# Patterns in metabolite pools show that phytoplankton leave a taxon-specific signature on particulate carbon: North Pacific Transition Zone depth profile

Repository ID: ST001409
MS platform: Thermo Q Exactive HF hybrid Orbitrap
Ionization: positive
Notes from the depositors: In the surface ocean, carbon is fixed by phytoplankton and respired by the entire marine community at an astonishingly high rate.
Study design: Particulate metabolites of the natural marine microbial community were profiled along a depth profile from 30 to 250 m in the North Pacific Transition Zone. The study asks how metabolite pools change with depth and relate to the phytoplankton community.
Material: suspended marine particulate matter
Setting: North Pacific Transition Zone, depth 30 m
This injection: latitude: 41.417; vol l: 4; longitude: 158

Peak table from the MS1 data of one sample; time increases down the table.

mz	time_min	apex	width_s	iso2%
245.090	8.18	4.4e4	8	-
105.954	8.20	1.3e5	27	-
287.106	8.20	8.9e4	11	-
153.074	8.20	6.5e4	20	-
182.067	8.20	4.9e4	12	-
204.087	8.21	2.2e5	20	-
95.024	8.21	1.9e5	59	-
222.097	8.21	1.7e5	12	-
302.143	8.21	1.2e5	15	-
266.075	8.21	1.1e5	13	-
120.066	8.21	6.2e4	17	-
177.125	8.21	6.1e4	5	-
150.066	8.21	5.1e4	6	-
487.179	8.23	3.1e5	10	-
84.058	8.23	7.8e4	28	-
199.181	8.23	4.7e4	10	-
180.088	8.24	1.7e5	12	-
377.138	8.24	7.7e4	12	-
182.093	8.24	6.4e4	24	-
193.109	8.24	5.9e4	25	-
137.107	8.24	5.3e4	15	-
354.169	8.24	5.2e4	8	-
96.081	8.24	4.8e4	26	-
259.255	8.24	4.7e4	6	-
99.092	8.24	4.6e4	15	-
103.956	8.26	2.5e5	64	-
571.163	8.26	6.7e4	11	-
155.082	8.26	5.6e4	13	-
106.066	8.26	4.7e4	8	-
386.196	8.26	4.7e4	11	-
172.116	8.27	4.5e5	104	-
187.144	8.27	1.0e5	97	-
139.123	8.27	9.7e4	83	-
473.213	8.27	7.6e4	21	-
161.137	8.27	5.8e4	10	-
214.065	8.27	4.7e4	16	-
216.124	8.27	4.5e4	8	-
249.185	8.27	4.5e4	4	-
129.102	8.29	3.6e5	48	-
425.178	8.29	1.5e5	40	-
